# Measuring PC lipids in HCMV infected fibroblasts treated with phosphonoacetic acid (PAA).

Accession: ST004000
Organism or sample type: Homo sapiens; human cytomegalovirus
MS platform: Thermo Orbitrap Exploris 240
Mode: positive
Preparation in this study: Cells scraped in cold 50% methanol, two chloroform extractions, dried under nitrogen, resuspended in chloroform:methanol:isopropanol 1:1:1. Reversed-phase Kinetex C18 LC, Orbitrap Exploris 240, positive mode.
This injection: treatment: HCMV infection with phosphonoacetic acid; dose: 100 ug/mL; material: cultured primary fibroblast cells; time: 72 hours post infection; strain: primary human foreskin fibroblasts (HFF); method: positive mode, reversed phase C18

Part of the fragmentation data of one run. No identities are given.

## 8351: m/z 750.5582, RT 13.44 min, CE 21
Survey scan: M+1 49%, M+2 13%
88.1120 (100), 750.5585 (58)

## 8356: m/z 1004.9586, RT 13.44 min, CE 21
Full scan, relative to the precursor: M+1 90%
113.2011 (10), 127.4308 (8), 138.5889 (9), 144.6994 (10), 155.8362 (9), 162.2306 (10), 196.2920 (9), 564.0312 (10), 1004.9512 (100)

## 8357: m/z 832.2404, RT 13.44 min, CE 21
134.8578 (5), 149.0445 (8), 221.0845 (9), 239.0957 (7), 281.0515 (7), 299.0614 (9), 355.0700 (60), 359.0278 (9), 415.0374 (12), 429.0879 (8), 671.3909 (5), 673.7308 (6), 832.2397 (100)

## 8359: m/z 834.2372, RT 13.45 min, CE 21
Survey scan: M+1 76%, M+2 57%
102.1277 (11), 162.9941 (9), 172.1699 (22), 317.9892 (9), 320.7232 (8), 355.0706 (18), 357.0673 (16), 747.4922 (14), 834.2383 (100)

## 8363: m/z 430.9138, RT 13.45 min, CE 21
60.0809 (9), 64.9775 (10), 98.9839 (5), 158.9640 (100), 361.0266 (4), 378.0995 (3), 430.9146 (16)

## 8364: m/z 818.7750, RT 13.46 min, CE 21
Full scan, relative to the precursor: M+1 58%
107.8866 (16), 127.8332 (14), 152.1905 (17), 156.1746 (40), 281.7535 (13), 818.7702 (100)

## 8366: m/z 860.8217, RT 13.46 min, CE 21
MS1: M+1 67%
102.1277 (100), 107.0767 (3), 126.9574 (3), 131.0225 (3), 228.9351 (3), 377.8135 (3), 706.7812 (3), 724.9671 (3), 860.8226 (9)

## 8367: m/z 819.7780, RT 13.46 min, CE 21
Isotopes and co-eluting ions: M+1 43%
156.1752 (26), 181.9805 (27), 221.0366 (29), 408.0909 (28), 428.7303 (25), 429.2400 (31), 500.6607 (33), 504.1653 (25), 511.7745 (29), 567.8990 (26), 580.7966 (27), 633.4973 (33), 819.7759 (100)

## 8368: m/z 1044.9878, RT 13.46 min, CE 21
254.2619 (5), 279.0291 (5), 445.7701 (5), 510.2266 (4), 551.9984 (5), 1044.9888 (100)

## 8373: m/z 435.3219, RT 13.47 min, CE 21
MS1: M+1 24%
52.2262 (30), 70.2968 (30), 73.3955 (32), 92.7361 (30), 106.4269 (34), 121.5827 (33), 143.5838 (29), 262.4407 (36), 379.7003 (31), 397.5039 (33), 435.3262 (100)

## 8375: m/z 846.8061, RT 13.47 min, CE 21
123.0643 (48), 141.0242 (46), 193.9346 (55), 216.0913 (47), 246.2031 (59), 480.5776 (57), 582.9019 (53), 846.8080 (100)

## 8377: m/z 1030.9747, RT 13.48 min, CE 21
178.0961 (8), 238.2801 (7), 311.6950 (7), 369.4458 (7), 447.3673 (9), 491.0823 (8), 538.0183 (8), 573.6448 (7), 1030.9697 (100)

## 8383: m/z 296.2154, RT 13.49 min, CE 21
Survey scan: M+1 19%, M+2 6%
125.1073 (19), 207.1856 (42), 296.2155 (100)

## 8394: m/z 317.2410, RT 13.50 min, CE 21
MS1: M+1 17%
102.1276 (100), 119.9280 (11), 183.8633 (10), 227.1836 (14)

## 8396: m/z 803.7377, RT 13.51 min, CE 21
301.1414 (3), 413.2660 (100), 414.2697 (8)

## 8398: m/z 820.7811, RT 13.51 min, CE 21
104.9595 (82), 179.0951 (84), 281.3344 (77), 625.1129 (100), 721.3584 (96)

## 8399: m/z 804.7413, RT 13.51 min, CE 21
142.1227 (5), 142.1590 (20), 189.0347 (4), 255.7829 (3), 301.1405 (4), 413.2662 (100), 414.2697 (99), 414.3032 (6), 415.2729 (5)

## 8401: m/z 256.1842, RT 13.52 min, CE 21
125.1074 (1), 194.0093 (5), 256.1842 (100)

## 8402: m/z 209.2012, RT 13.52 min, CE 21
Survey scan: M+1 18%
149.0233 (4), 167.0338 (1), 209.2011 (100)

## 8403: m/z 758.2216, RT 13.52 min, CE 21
149.0450 (9), 184.0733 (4), 221.0848 (8), 239.0950 (4), 281.0509 (16), 295.1020 (5), 299.0620 (30), 341.0175 (9), 355.0699 (11), 359.0297 (15), 415.0371 (12), 429.0883 (17), 503.1058 (14), 758.2216 (100)

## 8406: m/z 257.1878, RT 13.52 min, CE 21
92.9971 (1), 195.0029 (1), 195.0130 (4), 196.0054 (1), 231.2636 (1), 257.1874 (100)

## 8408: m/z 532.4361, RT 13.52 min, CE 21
59.5774 (24), 68.1081 (23), 127.5856 (21), 142.1227 (100), 154.3948 (23), 214.6262 (23), 215.5768 (21), 331.8290 (22), 421.3188 (22)

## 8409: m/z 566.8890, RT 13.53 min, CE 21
135.1695 (33), 158.9643 (100), 281.2953 (41), 282.2792 (45), 282.2978 (41), 283.2821 (41), 299.3055 (66), 300.3081 (53), 310.3104 (67), 311.3140 (72), 327.3370 (79), 328.3402 (76), 430.9136 (76), 438.3797 (30)

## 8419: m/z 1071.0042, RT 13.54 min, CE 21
213.2630 (6), 297.7075 (7), 398.3513 (7), 589.1188 (7), 709.0654 (8), 1020.9386 (9), 1071.0055 (100)

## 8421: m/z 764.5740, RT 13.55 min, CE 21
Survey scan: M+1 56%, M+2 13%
102.1277 (100), 764.5739 (37)

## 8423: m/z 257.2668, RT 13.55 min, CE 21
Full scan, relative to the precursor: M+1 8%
62.0588 (1), 69.9788 (1), 86.0741 (1), 194.0100 (1), 195.0124 (2), 196.0055 (2), 257.2669 (100)

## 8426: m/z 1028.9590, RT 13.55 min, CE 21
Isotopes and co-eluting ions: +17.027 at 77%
125.1523 (89), 167.1599 (82), 182.2103 (81), 325.9531 (86), 517.4367 (87), 659.4547 (96), 801.3881 (100), 838.1442 (91)

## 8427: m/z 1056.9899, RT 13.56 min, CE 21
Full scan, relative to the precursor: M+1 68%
155.0905 (13), 179.0676 (15), 198.7821 (13), 255.2627 (14), 312.0281 (15), 323.1207 (16), 428.4903 (14), 447.9348 (14), 522.8622 (14), 716.8142 (17), 1056.9916 (100)

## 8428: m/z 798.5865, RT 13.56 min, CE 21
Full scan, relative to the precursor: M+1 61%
102.1280 (84), 253.3062 (82), 430.0535 (98), 451.4926 (100), 642.1149 (94)

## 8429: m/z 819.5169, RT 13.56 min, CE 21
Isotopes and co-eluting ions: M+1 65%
152.0447 (47), 156.1747 (100), 161.8002 (52), 163.0701 (53), 268.1517 (59), 408.3926 (55), 429.2389 (55), 624.8610 (51), 755.6780 (52)

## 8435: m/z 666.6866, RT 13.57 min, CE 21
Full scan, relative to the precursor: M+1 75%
102.1277 (100), 110.8984 (5), 144.8275 (5), 362.9148 (5), 497.2753 (7), 554.3389 (8), 565.5641 (17), 666.6874 (22)

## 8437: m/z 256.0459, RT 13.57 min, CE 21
125.1074 (6), 157.0794 (6), 194.0092 (52), 256.0460 (100)

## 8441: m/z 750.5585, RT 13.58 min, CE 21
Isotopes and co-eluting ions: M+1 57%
88.1120 (100), 750.5583 (63)

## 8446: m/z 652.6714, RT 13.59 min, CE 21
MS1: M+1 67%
88.1121 (100), 123.1539 (9), 202.0897 (12), 315.1800 (8), 372.0922 (8), 638.2332 (9), 652.6708 (48)

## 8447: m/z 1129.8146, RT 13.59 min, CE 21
221.0843 (25), 225.0427 (13), 239.0961 (9), 281.0512 (19), 295.1037 (13), 299.0623 (18), 355.0700 (34), 356.0724 (10), 359.0280 (17), 371.1019 (12), 429.0885 (25), 430.0884 (11), 760.4720 (8), 1129.8169 (100)

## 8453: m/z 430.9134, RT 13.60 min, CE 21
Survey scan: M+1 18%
60.0809 (11), 64.9774 (15), 66.0103 (4), 68.9298 (3), 158.9641 (100), 180.9292 (3), 313.0918 (4), 430.9148 (21)

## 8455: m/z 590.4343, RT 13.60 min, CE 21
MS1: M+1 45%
96.9527 (15), 98.0705 (14), 102.1276 (100), 214.2702 (20), 298.9407 (16), 590.4329 (32)

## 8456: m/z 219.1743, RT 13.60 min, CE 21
124.8788 (2), 154.8474 (2), 167.9069 (2), 177.0911 (4), 219.1742 (100)

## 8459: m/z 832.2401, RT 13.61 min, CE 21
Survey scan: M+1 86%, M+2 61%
221.0844 (11), 239.0955 (7), 281.0503 (15), 299.0612 (9), 355.0695 (59), 356.0693 (6), 359.0299 (7), 415.0363 (8), 429.0880 (11), 459.2006 (6), 524.5016 (8), 712.5846 (7), 712.7760 (7), 832.2386 (100)

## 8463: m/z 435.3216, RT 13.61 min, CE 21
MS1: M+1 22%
64.9774 (32), 66.0235 (29), 79.0926 (32), 234.7916 (27), 259.7414 (34), 435.3263 (100)

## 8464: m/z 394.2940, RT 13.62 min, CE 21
50.0753 (46), 63.0079 (39), 66.0858 (41), 68.0566 (41), 150.0270 (70), 151.0279 (54), 198.8828 (41), 209.1169 (100), 240.1338 (41), 271.7485 (43), 377.1962 (48), 394.2991 (75)

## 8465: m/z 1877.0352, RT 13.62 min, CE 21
172.1805 (100), 178.2745 (82), 262.0946 (80), 277.8566 (82), 473.7776 (73), 474.1761 (79), 559.7236 (88), 1174.3522 (98), 1204.5421 (95), 1443.4362 (77), 1443.6730 (86)

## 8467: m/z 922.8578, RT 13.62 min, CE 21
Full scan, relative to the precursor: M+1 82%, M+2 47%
149.8426 (6), 367.3355 (11), 466.2777 (6), 623.5754 (100), 624.5826 (7), 649.5891 (46), 877.0868 (6), 922.8608 (46)

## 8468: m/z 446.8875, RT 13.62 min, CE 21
59.9668 (42), 137.8475 (42), 146.1368 (37), 174.9375 (100), 291.1778 (39), 292.2963 (41), 374.7083 (47), 389.2149 (43)

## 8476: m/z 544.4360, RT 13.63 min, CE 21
72.8945 (41), 85.8692 (47), 94.9921 (44), 102.1276 (52), 113.8979 (42), 125.9195 (47), 150.9041 (40), 158.9641 (100), 202.0664 (89), 216.1928 (47), 227.0847 (61), 300.1401 (47), 499.5058 (50), 519.9800 (44)

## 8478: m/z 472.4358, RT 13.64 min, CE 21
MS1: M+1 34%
102.1278 (100), 234.1018 (34), 352.1974 (34), 414.2694 (42)

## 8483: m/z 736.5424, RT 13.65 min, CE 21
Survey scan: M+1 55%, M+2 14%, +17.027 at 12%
233.0177 (3), 308.8384 (3), 495.2658 (7), 551.3278 (7), 607.3892 (11), 663.4567 (13), 736.5421 (100)

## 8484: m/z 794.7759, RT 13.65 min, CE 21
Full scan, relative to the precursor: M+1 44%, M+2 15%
132.1383 (39), 172.9903 (40), 249.0765 (35), 291.6889 (37), 794.7770 (100)

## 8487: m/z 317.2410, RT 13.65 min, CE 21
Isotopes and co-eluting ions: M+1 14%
81.9597 (13), 102.1277 (100), 243.3000 (11)

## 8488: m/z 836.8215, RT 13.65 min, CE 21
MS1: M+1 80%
102.1277 (100)

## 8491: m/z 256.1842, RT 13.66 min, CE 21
88.0758 (1), 125.1074 (1), 194.0092 (5), 256.1841 (100)

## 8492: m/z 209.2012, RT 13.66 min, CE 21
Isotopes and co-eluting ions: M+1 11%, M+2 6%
149.0233 (4), 167.0340 (1), 209.2011 (100)

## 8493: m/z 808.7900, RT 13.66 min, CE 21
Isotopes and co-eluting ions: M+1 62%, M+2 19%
152.8537 (58), 183.8587 (57), 202.0896 (100), 521.8018 (54), 627.3086 (72), 808.7816 (62)

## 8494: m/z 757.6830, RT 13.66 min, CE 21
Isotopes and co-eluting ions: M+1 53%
149.0450 (1), 221.0842 (1), 239.0950 (1), 281.0514 (1), 299.0618 (3), 341.0175 (1), 355.0696 (1), 359.0284 (2), 369.3512 (1), 389.3390 (9), 415.0369 (2), 429.0890 (1), 503.1082 (1), 757.6828 (100)

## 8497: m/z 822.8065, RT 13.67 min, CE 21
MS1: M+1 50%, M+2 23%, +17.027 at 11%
88.1120 (100), 163.1714 (4), 231.9602 (4), 350.2362 (4), 512.0157 (4)

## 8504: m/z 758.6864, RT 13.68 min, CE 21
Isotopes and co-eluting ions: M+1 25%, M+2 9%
149.0449 (2), 221.0849 (1), 225.0435 (1), 281.0516 (3), 299.0619 (5), 341.0181 (2), 355.0694 (2), 359.0291 (3), 389.3391 (4), 390.3427 (4), 415.0370 (3), 429.0892 (3), 503.1054 (2), 758.6862 (100)

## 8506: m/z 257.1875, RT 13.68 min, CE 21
77.9464 (1), 79.8698 (1), 185.9908 (1), 195.0126 (4), 257.1875 (100)

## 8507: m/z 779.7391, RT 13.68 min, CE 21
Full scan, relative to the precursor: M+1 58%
116.1071 (100), 116.1434 (96), 118.1225 (40), 129.1265 (37), 149.8192 (43), 201.0721 (38), 239.9337 (36), 352.8605 (38)

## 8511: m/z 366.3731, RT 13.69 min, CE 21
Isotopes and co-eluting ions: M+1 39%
284.2943 (8), 366.3729 (100)

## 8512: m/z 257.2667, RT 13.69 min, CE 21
91.0525 (1), 195.0132 (4), 196.0055 (3), 207.9676 (1), 257.2670 (100)
